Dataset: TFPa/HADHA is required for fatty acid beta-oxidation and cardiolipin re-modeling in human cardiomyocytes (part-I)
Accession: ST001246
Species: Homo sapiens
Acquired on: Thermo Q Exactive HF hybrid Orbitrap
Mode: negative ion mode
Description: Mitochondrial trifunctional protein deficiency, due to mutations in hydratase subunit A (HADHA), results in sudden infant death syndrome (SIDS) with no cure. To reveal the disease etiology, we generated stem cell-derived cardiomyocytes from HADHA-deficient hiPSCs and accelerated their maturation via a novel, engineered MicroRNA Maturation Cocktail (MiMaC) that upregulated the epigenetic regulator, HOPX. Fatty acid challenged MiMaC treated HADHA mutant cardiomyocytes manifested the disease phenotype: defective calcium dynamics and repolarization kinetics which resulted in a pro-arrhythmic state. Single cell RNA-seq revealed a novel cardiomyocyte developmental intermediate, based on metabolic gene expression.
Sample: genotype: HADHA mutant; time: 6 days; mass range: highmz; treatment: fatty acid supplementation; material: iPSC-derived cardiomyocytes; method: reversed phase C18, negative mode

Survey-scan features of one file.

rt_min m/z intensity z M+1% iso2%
4.63 1869.4052 2.5e4 - - -
4.64 1777.8934 5.8e4 1 96 -
4.64 1792.8914 2.1e4 - - -
4.64 1829.9074 4.1e4 - - -
4.64 1878.4140 3.9e4 2 150 -
4.64 1866.9021 3.2e4 1 85 -
4.64 1776.8927 2.6e4 - - -
4.64 1375.9064 1.7e4 - - -
4.64 1814.4034 1.6e4 - - -
4.64 1499.6222 1.6e4 - - -
4.64 1425.6073 5.3e4 2 126 -
4.64 1848.9107 3.9e4 - - -
4.64 1871.4120 3.1e4 2 134 -
4.64 1427.6162 2.7e4 - - -
4.64 1862.8984 2.6e4 - - -
4.64 1881.9100 2.6e4 - - -
4.64 1465.3230 1.9e4 - - -
4.64 1919.9143 1.8e4 - - -
4.64 1912.4027 1.6e4 1 120 -
4.65 1791.8884 2.1e4 - - -
4.65 1901.4077 1.7e4 - - -
4.65 1890.9133 2.3e4 - - -
4.65 1376.9112 1.8e4 - - -
4.65 1507.1365 2.6e4 - - -
4.65 1920.9167 2.1e4 1 64 -
4.65 1912.9082 2.0e4 1 85 -
4.65 1439.6143 1.6e4 - - -
4.65 1905.9078 1.6e4 - - -
4.65 1791.3835 1.7e4 - - -
4.65 1449.0935 5.2e4 - - -
4.65 1867.4025 3.0e4 - - -
4.65 1388.9458 1.5e4 - - -
4.65 1907.4043 1.5e4 2 117 -
4.66 1505.1239 1.1e5 1 59 -
4.66 1443.1072 1.0e5 - - -
4.66 1614.1402 6.7e4 1 86 66
4.66 1585.1103 4.7e4 1 96 -
4.66 1599.1332 3.8e4 - - -
4.66 1551.1343 2.8e4 1 71 -
4.66 1790.8921 1.7e4 - - -
4.66 1921.4130 1.6e4 - - -
4.66 1908.8935 1.5e4 1 88 -
4.66 1564.1160 6.7e4 - - -
4.66 1521.1297 4.0e4 - - -
4.66 1658.1214 3.8e4 1 105 69
4.66 1629.1609 2.1e4 - - -
4.66 1575.1217 1.8e4 - - -
4.66 1451.6198 1.6e4 - - -
4.66 1295.8209 1.0e5 1 75 33
4.66 1497.1025 6.1e4 1 89 58
4.66 1474.1093 6.1e4 1 51 -
4.66 1269.8056 4.9e4 1 78 -
4.66 1662.1067 2.3e4 - - -
4.66 1469.0608 2.2e4 - - -
4.66 1569.1420 2.0e4 - - -
4.66 1754.1404 1.9e4 1 69 -
4.66 1647.1329 1.8e4 - - -
4.66 1239.7589 1.7e4 1 81 -
4.67 1553.1270 3.3e4 1 97 -
4.67 1362.0815 2.8e4 1 89 -
4.67 1612.1164 2.4e4 - - -
4.67 1631.1263 1.6e4 - - -
4.67 1740.1258 1.5e4 1 85 -
4.67 1495.0879 4.1e4 1 76 -
4.67 1536.0838 2.3e4 - - -
4.67 1567.1475 5.2e4 - - -
4.67 1637.1143 2.2e4 - - -
4.67 1690.1372 2.2e4 - - -
4.68 1776.1377 6.6e4 1 96 57
4.68 1798.1197 2.4e4 1 117 60
4.68 1634.0973 2.1e4 1 101 -
4.68 1684.1158 2.0e4 - - -
4.68 1643.1113 1.2e5 1 92 -
4.68 1693.1354 4.6e4 1 94 66
4.68 1271.7870 3.1e4 1 70 29
4.68 1746.0825 3.0e4 1 113 -
4.68 1697.0745 2.9e4 1 103 -
4.68 1535.0784 2.5e4 - - -
4.68 1638.1043 2.5e4 - - -
4.68 1663.1072 2.3e4 1 118 -
4.68 1547.0668 1.6e4 - - -
4.68 1691.1390 1.5e4 - - -
4.68 1721.0733 1.5e4 1 116 -
4.68 1723.0981 7.8e4 1 97 -
4.68 1675.1049 7.4e4 1 87 62
4.68 1669.1337 4.6e4 1 98 48
4.68 1598.0694 3.6e4 - - -
4.68 1575.0647 3.3e4 - - -
4.68 1551.0836 3.0e4 - - -
4.68 1633.0919 3.0e4 - - -
4.68 1610.0779 2.7e4 1 89 75
4.68 1548.0710 2.6e4 - - -
4.68 1685.1212 2.6e4 1 52 50
4.68 1661.1093 2.4e4 - - -
4.68 1631.0689 2.2e4 - - -
4.68 1655.0735 2.0e4 1 73 71
4.68 1750.1148 1.8e4 1 132 -
4.68 1581.0814 1.6e4 - - -
4.68 1682.0965 1.5e4 1 160 -
4.69 1600.0829 7.3e4 1 102 -
4.69 1588.0849 3.6e4 - - -
4.69 1745.0805 2.9e4 - - -
4.69 1574.0694 3.5e4 - - -
4.69 1550.0840 3.3e4 - - -
4.69 1606.0848 2.8e4 - - -
4.69 1728.1325 2.7e4 - - -
4.69 1654.1092 2.1e4 - - -
4.69 1749.1025 1.8e4 - - -
4.70 1648.0760 1.1e5 1 104 -
4.70 1584.0906 3.4e4 - - -
4.70 1609.0868 2.9e4 - - -
4.70 1630.0842 2.5e4 - - -
4.70 1632.1091 1.6e4 - - -
4.70 1592.0821 9.2e4 - - -
4.70 1640.0925 8.2e4 1 88 88
4.70 1576.0896 6.8e4 1 109 74
4.70 1672.0651 6.6e4 1 79 71
4.70 1624.0718 5.5e4 1 79 -
4.70 1602.1010 5.3e4 1 71 -
4.70 1492.0553 4.5e4 1 78 -
4.70 1614.0748 3.9e4 1 111 -
4.70 1670.0511 3.7e4 1 106 -
4.70 1454.1018 3.5e4 - - -
4.70 1500.0582 2.9e4 1 98 -
4.70 1598.0962 2.8e4 1 104 -
4.70 1289.7721 2.7e4 1 77 27
4.70 1582.1032 2.7e4 1 89 -
4.70 1639.1082 2.6e4 - - -
4.70 1527.0745 2.4e4 - - -
4.70 1665.0900 2.2e4 - - -
4.70 1607.0824 2.1e4 - - -
4.70 1686.1380 1.9e4 - - -
4.70 1647.0579 1.5e4 - - -
4.70 1531.0904 1.5e4 - - -
4.70 1480.0585 1.5e4 - - -
4.70 1556.1035 4.6e4 1 100 -
4.70 1530.1131 2.7e4 - - -
4.70 1481.0633 2.5e4 1 71 -
4.71 1496.0462 2.6e4 1 84 -
4.71 1477.0707 2.6e4 - - -
4.71 1502.0670 2.1e4 - - -
4.71 1450.0423 1.9e4 1 83 -
4.71 1609.0573 1.7e4 - - -
4.71 1365.0440 1.7e4 1 77 -
4.71 1591.0714 8.6e4 - - -
4.71 1506.0755 5.7e4 - - -
4.71 1524.0627 3.0e4 1 77 -
4.71 1445.0477 1.9e4 - - -
4.72 1532.0921 4.4e4 1 79 52
4.72 1549.0897 3.4e4 - - -
4.72 1502.0934 2.5e4 - - -
4.72 1467.1167 9.8e4 - - -
4.72 1547.1140 8.5e4 - - -
4.72 1913.2966 7.4e4 1 105 63
4.72 1528.1062 7.0e4 1 95 56
4.72 1446.0327 6.9e4 1 83 64
4.72 1507.0820 6.1e4 - - -
4.72 1867.3635 4.3e4 - - -
4.72 1469.1050 4.1e4 - - -
4.72 1879.8678 3.9e4 - - -
4.72 1453.1013 3.4e4 - - -
4.72 1855.8546 3.0e4 - - -
4.72 1426.0294 2.9e4 1 84 -
4.72 1943.3495 2.8e4 - - -
4.72 1930.3626 2.6e4 - - -
4.72 1865.8764 2.4e4 1 170 -
4.72 1856.3565 2.2e4 - - -
4.72 1937.3559 2.0e4 1 85 -
4.72 1502.5968 1.8e4 - - -
4.72 1374.9155 3.3e4 - - -
4.72 1894.3399 2.6e4 1 68 -
4.72 1539.5902 2.4e4 - - -
4.72 1843.3465 2.3e4 - - -
4.72 1738.7051 2.2e4 - - -
4.72 1339.9264 2.1e4 - - -
4.72 1740.6953 2.1e4 - - -
4.72 1751.7117 1.7e4 - - -
4.72 1726.6878 1.6e4 1 126 71
4.72 1989.3297 1.6e4 1 97 -
4.72 1578.5787 1.5e4 - - -
4.73 1375.4162 2.0e4 - - -
4.73 1486.6200 1.7e4 2 281 -
4.73 1373.9154 3.4e4 2 122 -
4.73 1868.3604 3.1e4 1 73 48
4.73 1880.3696 3.0e4 1 90 -
4.73 1455.0998 2.1e4 - - -
4.73 1815.3558 2.0e4 2 153 -
4.73 1851.8870 1.7e4 2 150 -
4.73 1565.5811 1.6e4 - - -
4.73 1473.0797 9.6e4 - - -
4.73 1479.1171 9.1e4 1 86 50
4.73 1565.0627 8.8e4 - - -
4.73 1475.5967 8.8e4 2 146 -
4.73 1622.0499 6.9e4 1 105 -
4.73 1554.1074 5.0e4 1 70 -
4.73 1474.1031 4.3e4 2 117 -
4.73 1436.0600 3.6e4 1 103 47
4.73 1917.3587 3.6e4 1 75 48
4.73 1540.5579 3.1e4 1 74 -
4.73 1513.6095 3.0e4 1 97 51
